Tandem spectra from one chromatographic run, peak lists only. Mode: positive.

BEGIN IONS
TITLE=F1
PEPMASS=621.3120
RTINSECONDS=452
84.0533 9
135.0901 16
215.1244 13
218.1532 8
241.1099 9
243.1185 13
259.1095 33
259.1495 18
279.1202 20
279.1365 100
280.1364 11
281.1589 10
329.1957 10
331.1197 16
343.2047 56
350.1920 9
450.2409 8
460.2084 8
462.2130 10
463.2359 11
470.7723 8
520.2402 9
539.1455 10
556.3174 9
558.7574 10
569.3133 9
605.3033 9
621.3107 74
END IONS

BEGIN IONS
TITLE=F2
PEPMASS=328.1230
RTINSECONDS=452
81.0696 16
95.0792 29
95.0882 24
98.9834 74
108.0935 36
132.0567 16
135.0816 21
160.1239 15
171.1149 29
173.0192 17
177.0975 24
183.0990 22
195.1923 19
203.0654 17
203.0731 26
217.1265 18
227.1215 29
231.0411 22
246.1308 23
254.1170 16
278.1075 21
286.1730 19
290.1372 17
309.1276 21
310.1489 18
310.3324 29
310.3499 26
311.3488 100
END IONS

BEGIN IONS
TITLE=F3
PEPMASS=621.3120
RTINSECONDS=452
79.0570 13
91.0596 14
120.0882 13
136.0829 18
207.0700 12
221.1138 18
259.0998 32
259.1566 27
260.1074 13
279.1358 100
289.1627 15
343.7481 27
345.2266 20
352.1743 13
377.2498 20
411.2146 13
455.2301 18
492.2462 20
522.2285 19
524.1520 45
533.2772 18
541.1183 17
545.1193 13
547.7418 13
557.1471 14
575.2847 24
578.2235 23
583.4268 17
END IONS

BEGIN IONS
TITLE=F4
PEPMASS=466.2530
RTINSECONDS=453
151.0823 4
276.1907 5
307.1924 28
366.0669 5
367.2025 12
367.2167 14
368.2218 7
406.2560 100
407.2483 9
407.2659 17
421.2208 5
438.2461 4
END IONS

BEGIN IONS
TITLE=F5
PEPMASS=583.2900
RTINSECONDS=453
102.0656 5
180.0334 6
210.1564 6
213.1153 5
265.1064 4
287.1342 7
321.1546 9
347.6812 8
362.1948 5
393.1648 5
395.1975 7
409.2161 22
410.2313 5
423.2003 13
483.7360 7
484.2831 5
543.1479 100
544.1537 4
547.2588 7
553.7921 6
574.3448 5
END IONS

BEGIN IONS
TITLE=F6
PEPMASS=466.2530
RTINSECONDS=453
189.0645 7
209.0830 7
288.1919 5
307.1814 10
308.1970 5
349.1916 5
367.2076 21
401.2854 5
406.2583 100
407.2438 8
407.2626 19
407.2822 5
412.2235 4
419.3273 5
END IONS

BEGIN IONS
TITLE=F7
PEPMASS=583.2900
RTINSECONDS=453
337.1381 5
395.2004 15
395.2173 6
396.3034 4
405.2270 5
407.2400 6
409.2143 8
417.3006 5
440.2412 6
451.3579 5
462.7638 4
485.1686 5
501.2509 7
537.2898 8
543.1439 100
543.1638 33
543.1820 6
544.1437 7
544.1686 7
553.2518 4
568.2461 6
END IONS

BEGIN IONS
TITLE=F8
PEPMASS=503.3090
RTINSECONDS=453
114.0894 100
115.0994 41
166.1203 46
171.1225 70
196.1704 44
220.2022 67
243.1441 61
257.1754 41
261.1065 64
262.1261 45
268.2137 40
277.1480 51
290.7497 56
296.2379 79
296.2617 50
304.1677 63
311.7654 58
316.2332 39
344.1364 50
377.1048 46
385.2931 51
387.3040 41
413.0236 86
438.8513 81
441.2474 45
441.8455 54
459.2033 41
480.3934 50
END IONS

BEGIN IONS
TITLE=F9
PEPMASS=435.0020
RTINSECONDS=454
69.0666 17
97.0725 18
105.0512 16
107.0871 18
160.0939 22
171.1153 32
177.0924 77
192.0611 17
192.9359 22
194.1649 32
202.1483 20
203.1028 34
208.0642 21
221.0804 38
281.1177 22
283.2524 31
294.7165 26
318.1935 21
319.1631 18
322.2849 32
333.2014 43
344.2147 28
376.2082 100
377.2206 45
389.1966 29
390.2015 17
399.1927 17
417.2539 24
END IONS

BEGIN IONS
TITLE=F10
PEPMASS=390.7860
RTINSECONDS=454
83.0877 6
96.0815 7
96.0863 8
100.1121 16
100.1187 6
114.0933 100
121.1095 9
123.0509 7
123.1220 6
166.1198 16
166.1280 7
184.1752 8
193.0850 5
196.1729 7
196.1826 6
213.1961 14
214.2073 6
238.9987 8
253.1481 6
265.2310 9
266.2192 11
291.1557 8
292.1427 5
331.1874 8
332.2002 7
333.1946 5
378.3263 12
379.3044 7
END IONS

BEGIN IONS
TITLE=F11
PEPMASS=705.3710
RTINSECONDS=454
211.0699 5
243.1082 5
243.1159 12
259.1117 5
264.1939 6
279.1362 100
280.1467 5
282.2195 4
305.1179 5
396.2169 5
397.1941 5
424.1934 10
428.2920 4
623.5009 6
705.3631 60
END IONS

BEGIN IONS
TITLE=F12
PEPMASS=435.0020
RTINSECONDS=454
83.0523 40
98.1017 46
123.0852 90
129.0763 34
144.1141 43
171.0890 45
193.1275 73
195.0985 46
208.0724 40
223.1456 33
236.0948 57
258.1585 35
264.2108 52
281.0806 42
284.0051 45
335.1892 42
353.0785 100
353.1859 38
364.2164 38
374.2399 40
375.1741 45
390.2133 32
395.1997 62
396.3485 61
397.3201 44
417.1970 42
417.3111 52
418.2091 48
END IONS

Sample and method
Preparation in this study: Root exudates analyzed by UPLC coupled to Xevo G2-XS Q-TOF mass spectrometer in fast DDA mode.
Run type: pooled QC
Dataset: CoverCrop RootExudates LCMS/MS DDA
Accession: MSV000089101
